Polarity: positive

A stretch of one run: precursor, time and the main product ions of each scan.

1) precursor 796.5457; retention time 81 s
mz: [216.9240,226.9517,430.9041,516.2934,530.1827,535.3226,613.4539,613.4623,613.4906,614.4925,737.4598,780.4962,780.5571,781.5552,782.5460,782.5759,783.5811,793.5638,794.5147,794.5715,794.6444,796.5510]
intensity: [0.010,0.037,0.010,0.009,0.008,0.009,0.011,0.013,0.021,0.008,0.008,0.011,0.056,0.027,0.013,0.026,0.010,0.013,0.008,0.060,0.013,1.000]

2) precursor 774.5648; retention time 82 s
mz: [226.9506,299.0578,305.9162,313.2764,325.2102,340.2528,371.1022,372.0983,373.1024,445.1244,463.2010,573.4764,694.2863,715.4145,756.5556,756.6355,756.6760,757.5617,758.5588,758.5897,772.5533,774.5641]
intensity: [0.127,0.049,0.033,0.047,0.034,0.035,0.105,0.047,0.038,0.071,0.038,0.037,0.037,0.037,1.000,0.045,0.042,0.394,0.125,0.046,0.034,0.609]

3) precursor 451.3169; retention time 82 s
mz: [226.9635,226.9751,229.1968,239.1523,242.9214,246.9462,252.1989,285.9302,286.9235,290.2538,302.8086,315.2309,317.1980,318.1035,368.8611,418.1711,424.8339,431.2908,449.3030,449.3508,449.3781,451.3210]
intensity: [0.027,0.026,0.026,0.192,0.027,0.106,0.027,0.027,0.046,0.027,0.026,0.038,0.038,0.027,0.027,0.027,0.027,0.028,0.348,0.064,0.027,1.000]

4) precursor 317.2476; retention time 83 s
mz: [201.1040,204.8793,209.9877,212.2073,215.1791,223.1445,224.1243,229.8555,234.8700,236.8802,245.2341,246.8621,247.2422,249.1885,254.9803,266.8959,274.9978,288.2153,298.0301,299.2999,315.2263,317.2481]
intensity: [0.076,0.091,0.082,0.107,0.079,0.082,0.123,0.085,0.101,0.107,0.126,0.076,0.110,0.094,0.091,0.079,0.088,0.091,0.101,0.085,0.305,1.000]

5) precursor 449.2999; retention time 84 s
mz: [201.0517,227.1642,239.1464,242.9263,243.9413,246.9391,274.2332,316.2345,318.9203,320.9209,322.9146,324.8941,329.3183,337.8625,377.3081,377.3212,378.3239,395.3268,433.3101,446.3509,447.2870,449.3001]
intensity: [0.061,0.050,0.165,0.050,0.051,0.074,0.046,0.064,0.064,0.068,0.061,0.064,0.046,0.072,0.108,0.272,0.174,0.070,0.051,0.091,0.099,1.000]

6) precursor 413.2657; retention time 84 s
mz: [269.1881,287.2007,288.2128,301.1409,301.1689,323.2485,327.2331,351.2751,376.3196,377.3136,393.3124,393.3698,394.3129,394.3282,395.3336,396.3526,397.3292,397.3432,397.3622,398.3477,411.3265,413.2662]
intensity: [0.068,0.086,0.044,0.054,0.040,0.037,0.044,0.035,0.037,0.078,0.252,0.040,0.139,0.234,0.034,0.067,0.035,0.040,0.033,0.036,0.634,1.000]

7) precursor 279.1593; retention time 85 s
mz: [199.0298,201.0216,201.0493,201.0715,202.0545,202.0756,203.0011,204.0297,205.0168,218.0268,219.0316,219.0600,220.0613,220.9390,221.0207,223.0119,232.9082,238.0526,242.0728,248.9614,267.0836,279.1579]
intensity: [0.111,0.158,1.000,0.115,0.325,0.137,0.201,0.162,0.261,0.235,0.124,0.607,0.111,0.209,0.111,0.154,0.128,0.115,0.141,0.141,0.128,0.179]

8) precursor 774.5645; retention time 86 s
mz: [226.9531,267.9263,293.2127,299.0669,336.9218,337.2775,340.2617,359.0354,371.1005,499.2852,512.8357,519.1384,594.5323,595.5471,756.5535,756.6024,757.5593,772.4827,772.5482,772.6169,774.5592,774.5701]
intensity: [0.310,0.117,0.093,0.117,0.064,0.071,0.111,0.067,0.178,0.078,0.079,0.064,0.100,0.088,0.272,0.114,0.129,0.071,1.000,0.081,0.290,0.317]

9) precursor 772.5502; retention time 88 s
mz: [226.9523,227.9563,259.9445,270.9836,276.2694,305.9479,329.2457,337.2769,340.2673,341.2705,358.2812,362.8716,371.1007,451.3155,498.8953,576.5407,585.4881,594.5416,633.5075,686.7966,756.4969,772.5551]
intensity: [0.282,0.067,0.055,0.051,0.110,0.062,0.077,0.081,0.249,0.196,0.085,0.061,0.060,0.053,0.064,0.051,0.069,0.469,0.053,0.056,0.065,1.000]

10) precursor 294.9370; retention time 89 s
mz: [195.1443,197.1317,199.0298,205.1248,208.9574,216.9161,217.0875,219.1766,221.1117,225.0626,226.9534,240.9095,245.0519,245.2221,249.1281,252.9141,252.9409,273.8683,277.9392,279.1937,279.9103,293.2214]
intensity: [0.198,0.231,0.182,0.215,0.198,0.198,0.190,0.231,0.240,0.215,1.000,0.207,0.198,0.223,0.190,0.256,0.264,0.256,0.281,0.264,0.240,0.198]

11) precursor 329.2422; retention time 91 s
mz: [194.9412,197.1166,210.9182,212.9528,214.9847,221.0935,223.0211,239.1924,245.0950,248.9953,250.8878,256.1746,260.8213,262.9244,267.2437,269.0862,275.1872,286.2099,294.3076,312.3253,313.3327,329.2441]
intensity: [0.050,0.050,0.045,0.048,0.070,0.055,0.052,0.047,0.054,0.041,0.043,0.048,0.050,0.054,0.041,0.048,0.041,0.048,0.045,0.177,0.100,1.000]

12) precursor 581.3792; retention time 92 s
mz: [199.0361,203.0451,203.0997,204.0651,205.0722,226.9497,234.1269,237.0813,306.2761,380.2939,397.3678,440.2329,487.2903,511.2077,521.2858,523.2705,533.1642,539.1742,562.4333,563.4214,579.4550,581.3813]
intensity: [0.035,0.049,0.033,0.031,0.036,0.067,0.033,0.149,0.032,0.037,0.073,0.035,0.032,0.056,0.092,0.045,0.037,0.045,0.158,0.043,0.037,1.000]

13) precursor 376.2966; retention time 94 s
mz: [195.1208,202.8663,213.1830,215.1521,216.8936,236.1127,249.2055,249.8874,251.1806,253.2307,254.8923,258.8867,268.9506,270.9436,271.1341,306.9060,308.9180,330.2774,339.2906,344.8967,360.3205,371.2847]
intensity: [0.484,0.453,0.906,0.500,0.438,0.438,0.531,0.469,1.000,0.500,0.453,0.438,0.500,0.562,0.500,0.594,0.438,0.438,0.438,0.469,0.500,0.484]

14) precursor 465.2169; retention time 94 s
mz: [228.9512,250.8878,262.9228,262.9353,272.9002,283.1769,283.1928,288.9226,290.7495,330.9343,334.1082,343.0172,355.8739,361.2713,363.9239,370.9810,393.3723,408.8597,408.8660,419.9260,426.8936,436.9884]
intensity: [0.265,0.265,0.743,0.319,0.496,1.000,0.788,0.460,0.301,0.531,0.345,0.336,0.292,0.292,0.301,0.274,0.336,0.372,0.549,0.274,0.292,0.319]

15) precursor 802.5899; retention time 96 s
mz: [198.9585,207.9983,216.9248,226.9526,256.9887,263.2354,288.9254,575.5014,599.5014,719.4564,736.5344,784.5987,784.6414,785.5711,785.5930,785.6359,786.5834,799.5800,800.5734,800.5792,800.6182,802.5914]
intensity: [0.059,0.715,0.067,0.335,0.063,0.056,0.083,0.071,0.205,0.075,0.174,1.000,0.091,0.241,0.490,0.109,0.208,0.160,0.240,0.207,0.069,0.816]

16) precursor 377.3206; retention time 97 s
mz: [195.1268,202.8758,206.2115,220.9092,223.1635,230.8708,236.1504,236.8755,237.1654,250.0963,253.2014,260.9276,264.9239,285.9380,296.9344,329.2517,332.8391,336.2101,337.9948,361.3128,362.3210,377.3206]
intensity: [0.067,0.048,0.049,0.049,0.041,0.043,0.045,0.042,0.054,0.077,0.045,0.042,0.041,0.046,0.041,0.043,0.041,0.042,0.069,0.068,0.075,1.000]

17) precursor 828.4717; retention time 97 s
mz: [226.9549,256.9604,272.9443,286.9951,401.2950,461.1980,462.2112,462.2293,687.5508,741.4463,741.5103,742.4466,742.5035,743.4544,760.7398,775.1491,810.5925,824.5707,825.5751,826.4949,826.5728,828.4778]
intensity: [0.238,0.065,0.071,0.060,0.161,0.308,0.082,0.095,0.081,1.000,0.064,0.549,0.070,0.196,0.059,0.059,0.109,0.060,0.095,0.077,0.065,0.779]

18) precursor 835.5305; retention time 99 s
mz: [226.9500,240.2390,313.2791,338.2717,461.2062,462.2021,575.5022,575.5625,575.5779,576.5098,576.5364,577.4979,643.3079,666.3594,719.4647,741.4355,741.4790,763.4373,764.4515,816.3737,819.3835,833.9580]
intensity: [0.172,0.046,0.070,0.047,0.203,0.056,1.000,0.093,0.104,0.478,0.146,0.138,0.075,0.059,0.074,0.204,0.047,0.109,0.052,0.083,0.049,0.064]

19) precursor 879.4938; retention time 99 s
mz: [286.9913,287.0193,305.0040,455.1218,461.2027,462.2104,501.1938,510.1434,510.1620,597.1280,601.5175,602.5230,741.4502,763.4238,764.4339,765.4258,765.4571,766.4332,831.4160,832.4167,833.4090,879.5027]
intensity: [1.000,0.059,0.091,0.063,0.182,0.072,0.059,0.054,0.049,0.049,0.157,0.122,0.058,0.652,0.275,0.078,0.049,0.052,0.344,0.257,0.052,0.800]

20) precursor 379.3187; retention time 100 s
mz: [195.1229,199.9941,226.8829,236.8802,241.9347,248.9929,258.9630,286.9381,309.8739,322.9582,329.2911,333.0432,345.1754,346.2952,346.3128,347.2993,347.3288,361.3138,361.3344,362.3177,377.3232,379.3203]
intensity: [0.285,0.106,0.112,0.093,0.131,0.096,0.099,0.167,0.099,0.183,0.311,0.154,0.103,0.160,0.365,0.289,0.096,1.000,0.224,0.321,0.535,0.433]

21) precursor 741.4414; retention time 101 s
mz: [225.1303,243.1397,305.2520,461.2047,462.2094,463.2138,639.4980,640.4973,739.5158,741.4447]
intensity: [0.043,0.016,0.020,0.752,0.167,0.033,0.016,0.016,0.016,1.000]

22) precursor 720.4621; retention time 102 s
mz: [226.9451,226.9575,245.2240,263.2368,337.2752,439.2159,440.2163,457.2297,599.5036,599.5576,600.5053,600.5710,601.5002,601.5298,602.5130,621.4836,621.5685,622.4926,640.4998,717.5137,717.5401,720.4691]
intensity: [0.025,0.035,0.050,0.165,0.039,0.059,0.021,0.050,0.244,0.020,0.151,0.020,0.071,0.020,0.105,0.355,0.028,0.118,0.027,0.022,0.020,1.000]

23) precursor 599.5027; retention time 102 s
mz: [197.1983,200.0916,226.9491,233.1723,270.9729,282.9278,317.2097,317.2332,319.8041,411.3530,415.2596,443.2799,453.9308,460.7462,461.2035,465.8254,479.2241,502.1592,543.1506,559.2234,567.4802,599.5033]
intensity: [0.068,0.068,0.106,0.086,0.083,0.077,0.176,0.072,0.074,0.072,0.196,0.095,0.079,0.110,0.101,0.088,0.081,0.081,0.081,0.095,0.086,1.000]

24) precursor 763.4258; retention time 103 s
mz: [226.9538,239.2369,240.2417,263.2404,313.2765,326.2734,327.2662,337.2755,350.2685,351.2694,461.2050,575.5035,575.5476,575.5850,576.5074,576.5704,577.5181,760.5164,760.5566,761.5184,761.5618,763.4261]
intensity: [0.023,0.074,0.025,0.036,0.049,0.028,0.031,0.046,0.045,0.024,0.028,1.000,0.091,0.024,0.704,0.046,0.121,0.109,0.029,0.131,0.028,0.075]

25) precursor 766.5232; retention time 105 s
mz: [226.9521,267.0911,294.2604,398.2734,461.1985,517.2514,550.8989,575.5099,576.5077,577.5165,577.5674,578.5104,579.5230,609.3448,631.8345,684.6298,730.4698,744.3331,750.5536,764.4492,764.5424,766.5220]
intensity: [0.034,0.009,0.008,0.010,0.010,0.008,0.009,0.024,0.034,0.016,0.008,0.031,0.021,0.009,0.012,0.007,0.008,0.010,0.017,0.011,0.013,1.000]

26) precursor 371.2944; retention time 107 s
mz: [201.1628,203.1783,215.1801,223.1309,223.1483,227.1288,243.2819,256.1820,268.2670,273.1989,281.1899,287.1961,297.2405,302.2097,303.1018,305.9441,335.2692,353.2773,353.2941,359.9313,369.3023,371.2960]
intensity: [0.557,0.229,0.725,0.260,0.557,0.405,0.260,0.298,0.771,0.336,0.244,0.496,0.252,0.351,0.237,0.359,0.313,0.969,0.374,0.282,0.252,1.000]

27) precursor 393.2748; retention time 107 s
mz: [195.1229,195.1466,196.1223,198.9636,213.1259,223.1495,226.9493,234.1462,235.1514,236.1507,249.1637,250.1674,251.1778,253.1589,267.1744,268.1826,353.1747,375.3004,375.3314,376.3057,377.3071,393.2752]
intensity: [0.217,0.039,0.031,0.032,0.034,0.032,0.035,0.035,0.097,0.036,0.040,0.054,0.036,0.034,0.076,0.075,0.034,0.349,0.037,0.061,0.031,1.000]

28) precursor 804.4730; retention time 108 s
mz: [226.9524,229.9816,393.2797,394.2865,433.3160,434.3129,437.2035,461.2005,461.2438,462.2043,717.4418,718.4473,718.5023,719.4539,738.5530,800.5843,801.5792,801.5850,801.5933,802.5823,802.6124,804.4732]
intensity: [0.142,0.105,0.232,0.110,0.211,0.064,0.258,0.340,0.070,0.084,0.813,0.580,0.099,0.142,0.131,0.066,0.114,0.164,0.115,0.149,0.061,1.000]

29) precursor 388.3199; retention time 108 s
mz: [199.1396,201.1675,205.1941,215.1806,223.1478,229.1950,231.2067,237.1624,245.1635,251.1793,255.1774,259.1666,275.8961,279.2381,283.2043,287.2012,288.1943,293.2462,318.9515,353.2839,354.2866,371.2972]
intensity: [0.155,0.708,0.193,0.647,0.152,0.190,0.238,0.203,0.238,0.172,0.220,0.182,0.170,0.438,0.175,0.172,0.162,0.150,0.145,1.000,0.290,0.542]

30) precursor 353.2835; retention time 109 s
mz: [204.1089,212.1985,218.9637,224.9869,225.1224,255.9738,259.9074,263.9507,277.9214,278.9227,285.2215,291.9364,295.8879,302.2948,309.9441,315.3058,316.1899,320.2286,321.3253,338.3412,338.3721,353.2859]
intensity: [0.273,0.273,0.245,0.245,0.273,0.264,0.245,0.264,0.264,0.264,0.264,0.391,0.345,0.318,0.409,0.291,0.273,0.282,0.273,1.000,0.264,0.400]

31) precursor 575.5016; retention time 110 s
mz: [207.0169,207.0368,226.9545,273.0194,283.2729,287.8361,301.8000,318.7904,325.7986,336.7962,371.2376,381.8071,440.8801,453.7761,489.8079,498.7690,513.2936,518.2059,518.3278,551.8845,573.9313,575.5026]
intensity: [0.058,0.059,0.091,0.066,0.050,0.048,0.050,0.158,0.078,0.157,0.048,0.056,0.053,0.071,0.066,0.055,0.046,0.049,0.050,0.084,0.049,1.000]

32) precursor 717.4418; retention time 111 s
mz: [225.1263,226.9531,263.2385,264.2695,264.2980,417.2415,437.2021,437.2420,438.2078,439.2057,439.2174,461.2058,462.2041,462.2391,462.2613,463.2077,599.5052,600.5118,601.5211,698.5471,698.5679,717.4450]
intensity: [0.018,0.039,0.019,0.058,0.013,0.013,0.226,0.019,0.065,0.012,0.014,0.522,0.122,0.012,0.012,0.018,0.128,0.079,0.031,0.023,0.022,1.000]

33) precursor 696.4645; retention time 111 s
mz: [226.9539,239.2430,263.2370,337.2667,433.2493,439.2318,457.2588,493.2345,493.2592,575.5080,575.5479,576.5087,577.5117,578.5203,597.4509,597.4884,598.4885,598.5117,599.4691,599.4908,615.4876,696.4658]
intensity: [0.059,0.037,0.016,0.015,0.019,0.027,0.016,0.017,0.018,0.204,0.022,0.131,0.065,0.085,0.020,0.221,0.075,0.021,0.016,0.028,0.016,1.000]

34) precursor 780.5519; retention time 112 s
mz: [207.9982,226.9513,302.8993,427.1495,437.2148,461.2109,499.1736,500.1745,523.1825,524.1749,589.5154,599.5061,600.5144,733.4027,734.4123,734.4335,739.4299,741.4250,741.4471,778.5510,778.5801,780.5519]
intensity: [0.042,0.094,0.023,0.024,0.074,0.056,0.041,0.022,0.043,0.022,0.022,0.047,0.034,0.097,0.029,0.027,0.289,0.030,0.040,0.045,0.039,1.000]

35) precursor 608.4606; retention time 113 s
mz: [200.9435,213.0288,226.9507,256.9593,258.0977,258.1179,294.8752,321.8029,327.1413,334.1726,336.9245,375.2449,418.7976,422.8818,437.1902,451.9348,476.8779,483.1934,539.9227,541.8416,589.4849,608.4655]
intensity: [0.026,0.028,0.138,0.030,0.039,0.042,0.045,0.028,0.027,0.030,0.051,0.030,0.044,0.040,0.032,0.037,0.028,0.036,0.028,0.027,0.042,1.000]

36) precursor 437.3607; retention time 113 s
mz: [195.1250,220.9333,232.9031,233.0741,239.1501,283.0566,283.1725,304.8607,305.1392,305.1568,338.3496,338.8228,371.1577,379.3251,406.2122,408.1003,409.9385,434.7674,435.3097,435.3279,435.3823,437.3611]
intensity: [0.107,0.070,0.125,0.066,0.371,0.053,0.057,0.057,0.172,0.127,0.065,0.057,0.118,0.098,0.055,0.055,0.074,0.061,0.155,0.286,0.059,1.000]

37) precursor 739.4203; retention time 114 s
mz: [198.9542,226.9557,259.2377,259.2637,276.2693,276.2873,277.2715,286.3146,288.9172,352.3271,375.3025,382.3366,461.2036,544.5057,562.5256,563.5209,580.5344,685.4399,724.5795,725.5795,737.4447,739.4225]
intensity: [0.093,0.155,0.119,0.070,1.000,0.201,0.171,0.082,0.080,0.074,0.100,0.079,0.129,0.129,0.389,0.095,0.077,0.072,0.958,0.255,0.081,0.139]

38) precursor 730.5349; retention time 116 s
mz: [200.9548,226.9516,226.9651,226.9932,242.9263,256.9630,276.2676,334.9328,367.2401,368.3082,435.3311,449.3032,449.3307,461.2101,506.8505,548.5093,596.8256,710.5538,711.5576,713.5541,727.6032,730.5423]
intensity: [0.014,0.055,0.021,0.022,0.023,0.018,0.028,0.024,0.014,0.014,0.021,0.018,0.016,0.020,0.018,0.023,0.018,0.034,0.021,0.016,0.016,1.000]

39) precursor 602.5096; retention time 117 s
mz: [216.9303,226.9506,243.8672,246.9441,256.9644,262.9245,289.9235,329.2351,330.9149,398.8322,415.2646,416.2585,429.3263,434.8663,451.2148,465.2263,470.9594,497.7964,536.8524,543.8513,557.8380,602.5096]
intensity: [0.068,0.350,0.061,0.105,0.107,0.117,0.073,0.065,0.099,0.070,0.112,0.082,0.070,0.061,0.082,0.061,0.063,0.082,0.071,0.066,0.070,1.000]

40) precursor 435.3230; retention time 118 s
mz: [211.0228,232.9045,239.1485,239.2185,245.0448,254.9019,262.1135,270.9553,288.9253,300.8965,305.1374,308.9127,323.1483,338.7355,338.9415,374.1989,379.9508,385.0703,433.3163,433.3322,433.3991,435.3255]
intensity: [0.026,0.019,0.054,0.017,0.016,0.018,0.016,0.032,0.016,0.036,0.129,0.016,0.032,0.015,0.025,0.017,0.015,0.017,0.016,0.014,0.017,1.000]

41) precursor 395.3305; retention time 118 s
mz: [195.1216,195.1514,196.1235,211.1497,213.1640,217.1546,223.1509,225.1615,231.2071,237.1645,251.1821,251.2061,253.1908,267.2124,269.1904,293.2189,293.2301,311.2414,325.2447,377.3216,378.3248,378.3296]
intensity: [1.000,0.164,0.322,0.305,0.285,0.170,0.161,0.164,0.170,0.316,0.440,0.210,0.632,0.193,0.463,0.296,0.287,0.437,0.213,0.629,0.460,0.339]

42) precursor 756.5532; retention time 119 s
mz: [198.9499,198.9597,214.9345,216.9251,225.0339,226.9488,226.9611,267.9299,272.9395,295.2226,311.0229,413.9160,429.3246,437.1930,466.8262,575.5067,619.5184,732.0496,740.4246,753.5757,754.5483,756.5571]
intensity: [0.027,0.021,0.024,0.037,0.024,0.119,0.048,0.021,0.021,0.024,0.020,0.023,0.042,0.021,0.023,0.066,0.026,0.022,0.021,0.031,0.020,1.000]

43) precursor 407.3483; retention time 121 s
mz: [195.1245,195.1615,196.1283,197.1919,197.2113,204.9667,219.8752,220.8842,225.9316,227.0397,272.9330,272.9478,281.8962,282.2099,284.1987,301.8904,336.8785,345.2039,363.8860,388.3667,391.3439,407.3518]
intensity: [0.298,0.070,0.073,0.066,0.061,0.070,0.068,0.068,0.077,0.064,0.193,0.102,0.064,0.064,0.070,0.077,0.073,0.073,0.089,0.075,0.141,1.000]

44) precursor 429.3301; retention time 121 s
mz: [194.9327,196.9598,199.1497,215.1455,226.9513,227.9556,238.9001,258.0942,266.8985,293.0380,294.8799,299.9651,331.9233,331.9428,334.8166,342.8104,356.3073,361.0096,372.3292,402.9093,427.1979,429.3336]
intensity: [0.032,0.033,0.043,0.039,0.800,0.046,0.061,0.033,0.044,0.037,0.141,0.036,0.217,0.054,0.034,0.034,0.034,0.033,0.034,0.044,0.047,1.000]

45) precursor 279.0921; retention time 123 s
mz: [201.0442,202.0468,202.9997,203.9099,205.0832,210.0565,218.0178,219.0517,220.0364,220.0591,220.9320,220.9525,221.9502,223.0234,235.1635,236.0775,239.1948,241.0094,265.1483,265.9565,277.1920,279.0933]
intensity: [0.155,0.084,0.061,0.028,0.024,0.020,0.020,0.131,0.023,0.039,0.046,0.025,0.026,0.025,0.026,0.032,0.024,0.020,0.020,0.020,0.031,1.000]

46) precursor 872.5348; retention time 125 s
mz: [465.2370,502.3259,502.3385,599.5054,600.4858,600.5062,621.4878,621.5440,622.4871,622.5490,623.4733,623.4972,745.4772,746.4785,747.4843,784.4826,804.5554,804.6061,805.5568,805.6007,806.5574,872.5414]
intensity: [0.074,0.042,0.036,0.268,0.036,0.111,0.987,0.037,0.416,0.034,0.046,0.071,0.616,0.267,0.062,0.046,0.779,0.076,0.428,0.082,0.103,1.000]

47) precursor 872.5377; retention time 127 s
mz: [465.2376,524.3112,599.5046,600.5167,601.5029,621.4872,621.5491,622.4886,623.4867,623.4999,745.4831,746.4774,747.4772,784.4882,804.5519,804.6707,804.6847,805.5050,805.5534,805.6267,806.5613,872.5401]
intensity: [0.069,0.037,0.206,0.110,0.029,0.888,0.055,0.365,0.062,0.062,0.522,0.300,0.030,0.034,1.000,0.030,0.030,0.029,0.497,0.034,0.100,0.900]

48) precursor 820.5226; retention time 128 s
mz: [226.9526,362.9229,424.2726,461.2025,465.2329,469.3161,599.5044,599.5222,599.5429,621.4880,746.4755,761.4559,761.4724,762.4392,763.4545,778.5596,779.5898,804.5527,804.5714,805.5457,818.5972,820.5274]
intensity: [0.140,0.038,0.040,0.039,0.033,0.040,0.049,0.040,0.029,0.093,0.034,0.123,0.120,0.032,0.074,0.030,0.035,0.071,0.073,0.058,0.040,1.000]

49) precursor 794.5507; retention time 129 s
mz: [200.9492,226.9523,383.9232,465.2413,599.5050,600.5019,621.4869,621.5322,622.4856,745.5051,747.4753,778.5905,778.6174,779.5825,779.6005,782.5724,783.5871,784.4772,784.4962,784.5871,792.5555,794.5580]
intensity: [0.024,0.114,0.027,0.036,0.066,0.039,0.079,0.026,0.060,0.035,0.025,0.081,0.034,0.047,0.048,0.149,0.038,0.041,0.056,0.035,0.030,1.000]

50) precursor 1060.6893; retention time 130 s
mz: [226.9524,282.2819,300.2914,621.4927,638.5678,638.6086,638.6833,639.6154,639.6720,640.6190,745.4642,745.4791,778.5751,804.5474,805.5610,872.5316,873.5466,898.6356,899.6348,899.6478,900.6541,1060.6871]
intensity: [0.055,0.025,0.054,0.033,0.030,1.000,0.044,0.431,0.038,0.104,0.033,0.028,0.041,0.099,0.052,0.025,0.023,0.177,0.077,0.074,0.037,0.045]

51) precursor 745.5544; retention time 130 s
mz: [201.0130,226.9535,252.2704,253.9426,300.8902,329.1684,341.1458,382.9207,507.8078,540.1219,550.8555,564.5449,599.5027,601.4983,601.5115,622.4858,726.5748,727.6041,743.5272,743.5505,743.9299,745.5562]
intensity: [0.043,0.246,0.053,0.051,0.072,0.038,0.038,0.055,0.040,0.040,0.042,0.050,0.040,0.096,0.097,0.046,0.070,0.039,0.146,0.049,0.047,1.000]

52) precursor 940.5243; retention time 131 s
mz: [226.9546,502.3269,599.4955,599.5128,600.5017,621.4849,622.4740,622.4963,623.4990,745.4774,746.4717,746.4901,778.5717,779.5715,804.5503,804.5874,804.8665,805.5464,805.5854,854.5148,872.5314,940.5272]
intensity: [0.225,0.114,0.242,0.107,0.100,0.741,0.133,0.166,0.104,0.638,0.236,0.250,0.341,0.132,1.000,0.293,0.112,0.419,0.248,0.095,0.241,0.443]

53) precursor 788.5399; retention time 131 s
mz: [226.9512,263.2362,270.9789,275.0162,305.9319,337.2721,341.3109,506.8990,550.8548,599.5015,603.5327,604.5408,605.5349,621.4798,713.7047,784.5697,785.5840,785.6440,786.5845,786.6087,786.6391,788.5441]
intensity: [0.267,0.066,0.045,0.047,0.059,0.064,0.045,0.045,0.046,0.084,1.000,0.417,0.085,0.057,0.057,0.266,0.937,0.057,0.284,0.149,0.047,0.262]

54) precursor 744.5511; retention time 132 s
mz: [198.9575,216.9207,226.9525,252.2681,263.2410,264.2708,265.2729,288.9219,338.2796,461.2045,479.8980,564.5396,565.5268,565.5523,600.5019,601.5253,726.5822,726.5919,727.5836,742.5316,742.5504,744.5608]
intensity: [0.042,0.053,0.392,0.110,0.057,0.274,0.049,0.052,0.042,0.062,0.044,0.059,0.043,0.060,0.146,0.056,0.087,0.060,0.044,0.059,0.082,1.000]

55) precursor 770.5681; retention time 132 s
mz: [198.9547,220.9470,226.9513,249.1765,284.9615,288.9187,294.9370,295.9261,337.2997,337.3073,338.3399,430.9135,566.9022,599.5042,599.5579,600.5114,601.5166,673.5739,767.5710,768.5530,768.5898,770.5735]
intensity: [0.072,0.022,0.205,0.027,0.032,0.028,0.028,0.026,0.034,0.029,0.029,0.024,0.027,0.216,0.035,0.131,0.033,0.023,0.132,0.178,0.113,1.000]

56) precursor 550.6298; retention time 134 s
mz: [211.0222,216.9219,226.9527,246.9668,298.3492,305.1383,306.1474,307.1368,324.1558,345.9453,374.8859,411.8003,414.8764,424.8894,439.8511,475.8188,477.8177,490.9299,509.8561,531.7902,542.9896,550.6321]
intensity: [0.030,0.042,0.089,0.037,0.157,0.130,0.164,0.043,0.036,0.041,0.033,0.030,0.040,0.037,0.039,0.026,0.050,0.048,0.028,0.031,0.026,1.000]

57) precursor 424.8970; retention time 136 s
mz: [198.9607,220.9359,221.1596,237.1371,239.1500,239.1712,242.1682,244.9094,259.2490,288.9205,288.9669,290.9611,296.9424,298.9400,300.8832,331.9126,338.9215,357.1413,357.1574,365.9710,399.9242,423.0627]
intensity: [0.099,0.588,0.099,0.102,0.694,0.133,0.136,0.133,0.105,1.000,0.095,0.102,0.109,0.163,0.105,0.099,0.102,0.133,0.109,0.112,0.102,0.105]

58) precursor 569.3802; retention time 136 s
mz: [198.9659,208.8824,224.8951,226.9512,246.1412,270.9465,287.1742,295.2250,299.8644,312.8047,318.7939,342.8841,352.8195,371.2266,377.9557,388.8518,430.9134,451.8752,489.8130,504.8652,550.5195,569.3807]
intensity: [0.080,0.073,0.066,0.454,0.071,0.123,0.068,0.073,0.103,0.101,0.080,0.068,0.082,0.198,0.062,0.100,0.132,0.062,0.073,0.096,0.139,1.000]

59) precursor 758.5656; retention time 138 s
mz: [198.9468,226.9574,276.2823,288.9212,301.2065,301.2212,362.9276,376.3049,385.3098,437.2023,439.2057,439.2202,461.2055,482.2680,504.2265,504.2530,504.2759,576.5381,621.4760,717.4349,756.5479,758.5740]
intensity: [0.007,0.009,0.009,0.010,0.013,0.008,0.007,0.007,0.011,0.015,0.016,0.031,0.017,0.007,0.006,0.020,0.006,0.008,0.007,0.007,0.012,1.000]

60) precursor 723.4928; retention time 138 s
mz: [200.9498,226.9505,234.9309,242.9292,268.2693,331.9283,385.2888,385.3105,386.3124,393.3194,407.2990,439.2249,487.8484,603.5260,603.5480,604.5518,605.5021,605.5458,606.5476,625.5119,657.2458,723.4982]
intensity: [0.069,0.238,0.049,0.064,0.061,0.061,0.125,0.258,0.142,0.066,0.053,0.089,0.048,0.115,0.085,0.066,0.053,0.240,0.089,0.085,0.059,1.000]
